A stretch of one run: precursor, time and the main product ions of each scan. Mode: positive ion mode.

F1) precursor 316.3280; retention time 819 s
mz,intensity
70.0686,16
73.0285,9
88.0792,100
106.0930,67
152.0243,8
220.1192,10
236.1042,9
238.1018,9
298.3244,19
316.3279,84

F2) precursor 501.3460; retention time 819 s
mz,intensity
122.0957,7
147.0692,8
425.3162,7
432.1238,7
432.1418,8
446.1509,12
457.3733,8
471.3371,11
472.3371,9
501.3480,100

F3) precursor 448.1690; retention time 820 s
mz,intensity
141.9829,13
183.9944,7
224.9684,9
266.9793,15
306.9977,11
320.0052,7
406.1141,5
406.1520,12
430.1556,5
448.1662,100

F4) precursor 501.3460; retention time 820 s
mz,intensity
149.0455,6
198.1569,10
281.0581,5
349.1914,7
425.3012,5
457.3545,8
458.3668,12
459.4062,9
471.3299,12
501.3503,100

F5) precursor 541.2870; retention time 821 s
mz,intensity
131.0896,13
145.1053,17
195.0264,12
249.0697,14
277.0895,12
315.1189,21
465.2689,100
466.2714,30
467.2738,74
468.2762,19

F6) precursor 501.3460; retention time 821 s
mz,intensity
221.0865,10
249.0052,9
281.0553,17
425.3201,10
432.1274,9
447.1451,10
457.3482,10
459.4015,17
471.3373,23
501.3513,100

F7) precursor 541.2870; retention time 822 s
mz,intensity
145.1068,13
154.9976,13
275.0931,12
279.1167,10
315.1228,16
465.2691,100
466.2732,24
467.2742,58
468.2772,15
469.2845,12

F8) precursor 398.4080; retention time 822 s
mz,intensity
91.0593,3
95.0883,4
109.1041,4
147.1219,2
161.1382,3
212.2431,30
213.1929,11
213.2503,4
230.2554,100
231.2583,13

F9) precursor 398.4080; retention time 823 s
mz,intensity
81.0733,2
95.0894,4
105.0714,2
109.1045,3
147.1213,2
212.2447,22
213.1912,10
213.2464,6
230.2538,100
231.2591,13

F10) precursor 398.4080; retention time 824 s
mz,intensity
81.0738,5
93.0736,4
95.0894,4
105.0747,4
107.0896,4
147.1182,4
212.2444,23
213.1909,10
230.2547,100
231.2584,12

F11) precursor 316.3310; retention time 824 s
mz,intensity
70.0120,8
70.0679,30
85.1037,10
88.0792,69
102.0973,19
106.0896,74
213.1172,36
253.9737,13
298.3174,15
316.3312,100

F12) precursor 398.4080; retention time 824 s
mz,intensity
91.0566,4
95.0894,6
105.0744,6
107.0902,3
212.2450,16
213.1944,9
213.2452,4
230.2543,100
231.2581,11
231.2734,3

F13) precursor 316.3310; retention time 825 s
mz,intensity
70.0682,49
88.0786,100
102.0895,9
102.0967,29
106.0916,40
110.0617,10
236.9758,8
287.1191,8
298.3208,27
299.3182,18

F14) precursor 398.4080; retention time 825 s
mz,intensity
95.0890,12
105.0774,5
109.1032,7
133.1030,5
147.1206,8
161.1365,9
212.2436,23
213.1903,16
230.2550,100
231.2584,9

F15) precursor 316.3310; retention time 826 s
mz,intensity
68.0524,9
70.0676,38
85.1072,6
88.0790,77
106.0889,80
122.1097,7
213.1201,20
298.3021,7
298.3307,15
316.3281,100

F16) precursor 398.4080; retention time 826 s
mz,intensity
95.0893,18
105.0725,14
109.1054,9
119.0887,13
147.1214,19
161.1353,8
212.2433,33
213.1933,14
230.2549,100
231.2581,16

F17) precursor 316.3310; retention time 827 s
mz,intensity
70.0683,73
80.0000,17
85.1033,13
88.0806,100
102.0912,11
106.0915,57
107.0818,8
192.9769,11
298.3168,38
316.3343,66

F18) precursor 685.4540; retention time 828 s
mz,intensity
95.0919,2
290.2677,1
299.7465,1
341.0148,2
342.0179,1
394.2499,1
504.3476,1
577.3740,1
625.4716,1
685.4507,100

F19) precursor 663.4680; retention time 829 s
mz,intensity
327.0863,33
328.0894,4
383.1503,54
384.1541,9
439.2137,85
440.2177,19
495.2783,100
496.2818,26
551.3434,9
552.3477,3

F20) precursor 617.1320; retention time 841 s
mz,intensity
617.1340,100

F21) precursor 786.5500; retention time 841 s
mz,intensity
124.0913,100
125.0936,5
383.1497,16
439.2131,46
440.2173,9
495.2774,94
496.2805,28
551.3421,29
552.3438,9
607.4056,7

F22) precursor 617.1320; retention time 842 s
mz,intensity
617.1341,100

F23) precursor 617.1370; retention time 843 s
mz,intensity
489.5192,1
617.1351,100

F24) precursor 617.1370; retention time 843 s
mz,intensity
371.4186,1
561.3274,1
589.4595,1
617.1342,100

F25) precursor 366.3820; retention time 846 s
mz,intensity
88.0788,13
102.0950,11
130.1281,3
165.9833,4
166.9924,9
199.9681,3
200.2071,26
284.3040,100
285.3062,19
366.3854,3

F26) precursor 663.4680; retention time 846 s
mz,intensity
327.0865,25
328.0910,6
383.1497,48
384.1542,8
439.2141,82
440.2197,15
495.2784,100
496.2802,26
497.2876,4
551.3422,11

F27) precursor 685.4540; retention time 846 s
mz,intensity
121.0191,1
190.0690,1
242.0928,1
321.1186,2
341.2203,1
358.8811,1
455.3031,1
489.3938,4
518.3740,1
685.4512,100

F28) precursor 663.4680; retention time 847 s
mz,intensity
327.0863,30
328.0909,7
383.1490,56
384.1534,10
439.2129,77
440.2186,16
495.2782,100
496.2788,25
497.2779,3
551.3425,13

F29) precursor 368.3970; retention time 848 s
mz,intensity
88.0805,14
102.0938,13
116.1100,5
165.9846,4
166.9917,8
199.9726,4
200.2065,72
201.2101,8
285.2940,6
368.3994,100

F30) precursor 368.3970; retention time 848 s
mz,intensity
88.0804,18
102.0954,10
125.0931,8
166.9893,7
200.2081,79
201.2015,5
201.2167,4
270.2873,4
285.3049,6
368.3996,100

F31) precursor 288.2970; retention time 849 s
mz,intensity
70.0690,50
85.1069,10
88.0793,100
89.0834,9
101.0858,7
106.0916,51
172.0961,7
216.1551,8
250.9753,8
288.2981,52

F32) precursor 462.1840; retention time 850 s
mz,intensity
141.9834,10
183.9955,6
224.9669,5
248.9687,5
266.9795,10
306.9982,6
320.0048,7
420.1698,9
444.1681,3
462.1817,100

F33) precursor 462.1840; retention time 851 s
mz,intensity
141.9836,9
183.9936,4
224.9670,4
248.9668,4
266.9832,11
306.9971,4
320.0061,4
420.1694,9
444.1751,4
462.1814,100

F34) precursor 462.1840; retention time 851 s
mz,intensity
141.9805,10
183.9950,6
224.9662,7
248.9637,4
266.9768,18
306.9896,4
320.0052,7
420.1690,11
444.1684,7
462.1820,100

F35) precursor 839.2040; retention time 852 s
mz,intensity
358.0770,1
487.1659,1
518.3307,1
837.2111,2
839.2060,100

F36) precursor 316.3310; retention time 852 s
mz,intensity
71.0752,14
77.8970,12
88.0784,100
106.0828,45
106.0899,24
106.0958,21
120.0816,16
150.0413,10
298.3182,40
316.3316,50

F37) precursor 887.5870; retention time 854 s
mz,intensity
299.2656,1
347.1068,2
365.1213,1
405.1510,4
631.3410,1
645.3609,71
646.3667,18
647.3603,2
659.3754,1
887.5906,100

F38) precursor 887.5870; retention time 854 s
mz,intensity
85.0322,1
299.2722,1
347.1010,1
365.1157,1
405.1469,6
631.3492,2
645.3602,78
646.3638,19
647.3613,3
887.5904,100

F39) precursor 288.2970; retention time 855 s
mz,intensity
70.0679,34
88.0788,100
89.0778,9
99.9550,8
102.0978,22
106.0899,82
178.9710,6
228.1291,7
244.2771,9
270.2893,12

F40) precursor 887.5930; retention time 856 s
mz,intensity
299.2657,1
347.1031,2
365.1177,1
405.1451,5
631.3430,3
645.3611,69
646.3641,15
647.3666,2
659.3724,1
887.5891,100

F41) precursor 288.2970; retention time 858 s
mz,intensity
70.0705,32
85.1065,11
88.0794,100
102.0971,12
106.0899,42
179.0099,12
248.9928,19
250.9774,9
270.2830,14
288.2990,67

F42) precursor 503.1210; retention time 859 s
mz,intensity
73.0509,14
147.0708,66
148.0724,19
149.0506,34
265.0247,42
266.0257,14
281.0587,100
282.0576,36
283.0609,19
326.9804,25

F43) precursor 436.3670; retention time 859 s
mz,intensity
91.0583,100
92.0615,9
106.0686,6
120.0860,2
165.0751,5
166.0833,10
179.0911,2
181.1080,12
182.1140,2
436.3683,1

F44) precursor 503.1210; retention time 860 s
mz,intensity
147.0702,59
149.0522,31
248.9958,12
265.0255,33
266.0331,13
281.0587,100
282.0582,20
326.9534,12
326.9781,40
328.9801,14

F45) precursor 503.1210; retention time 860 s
mz,intensity
147.0688,62
149.0487,35
265.0261,76
281.0591,100
282.0569,33
283.0645,14
292.9680,21
326.9835,30
327.9671,21
328.9618,18

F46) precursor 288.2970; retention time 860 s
mz,intensity
70.0689,47
88.0792,100
106.0899,81
179.0065,7
248.9810,8
249.0056,7
250.9744,13
253.7410,8
270.2904,14
288.2941,31

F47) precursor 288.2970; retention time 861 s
mz,intensity
70.0678,37
85.1052,14
88.0783,100
102.0984,11
106.0915,88
179.0083,18
205.0261,11
250.9715,12
271.2977,14
288.2975,23

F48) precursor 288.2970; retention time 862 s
mz,intensity
70.0703,45
88.0794,100
88.1180,6
89.0852,7
106.0897,55
107.0909,7
244.2782,6
248.9956,10
270.2933,11
288.2981,58

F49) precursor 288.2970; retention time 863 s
mz,intensity
70.0687,28
88.0792,100
106.0915,53
124.0903,8
147.1033,12
178.9612,7
244.2725,10
250.9720,9
270.2907,9
288.2989,54

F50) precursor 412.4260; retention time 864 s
mz,intensity
85.1059,2
95.0900,2
212.2439,28
213.2470,5
226.2210,3
227.2083,12
228.2112,2
230.2551,100
231.2580,13
394.4185,3

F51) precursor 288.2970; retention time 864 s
mz,intensity
70.0699,22
88.0793,100
89.0821,5
106.0908,44
176.8623,5
226.2596,6
250.9726,8
270.2905,5
271.2859,11
288.2990,36

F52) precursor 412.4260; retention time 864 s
mz,intensity
85.1054,1
95.0890,3
212.2446,27
213.2481,3
226.2253,2
227.2080,11
228.2142,1
230.2548,100
231.2594,15
394.4218,3

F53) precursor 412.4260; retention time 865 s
mz,intensity
95.0888,2
109.1051,1
212.2437,26
213.2467,3
226.2229,1
227.2096,9
228.2119,1
230.2552,100
231.2597,15
394.4138,3

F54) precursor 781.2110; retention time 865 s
mz,intensity
227.0437,1
283.0515,1
515.8680,1
781.2083,100

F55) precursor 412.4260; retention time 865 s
mz,intensity
85.1055,1
95.0898,2
212.2441,28
213.2477,2
226.2245,1
227.2085,10
228.2095,2
230.2554,100
231.2571,14
394.4105,2

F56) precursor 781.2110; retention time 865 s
mz,intensity
501.3461,1
600.0854,1
699.8879,1
707.5873,1
781.2068,100

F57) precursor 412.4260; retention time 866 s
mz,intensity
85.1049,1
95.0893,2
212.2439,25
213.2469,3
226.2225,1
227.2079,12
228.2097,1
230.2549,100
231.2581,14
394.4118,2

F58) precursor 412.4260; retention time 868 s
mz,intensity
95.0905,3
212.2433,29
213.2469,3
226.2251,2
227.2067,10
230.2547,100
231.2561,12
394.4129,2

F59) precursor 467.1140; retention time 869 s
mz,intensity
141.9838,2
149.1400,1
200.2421,2
209.0171,1
240.2447,2
263.0544,1
298.3231,3
317.0713,2
345.1616,2
467.1146,100

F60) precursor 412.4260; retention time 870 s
mz,intensity
81.0742,1
95.0902,2
212.2441,27
213.2477,3
226.2239,1
227.2075,10
228.2057,4
230.2541,100
231.2576,13
394.4107,2
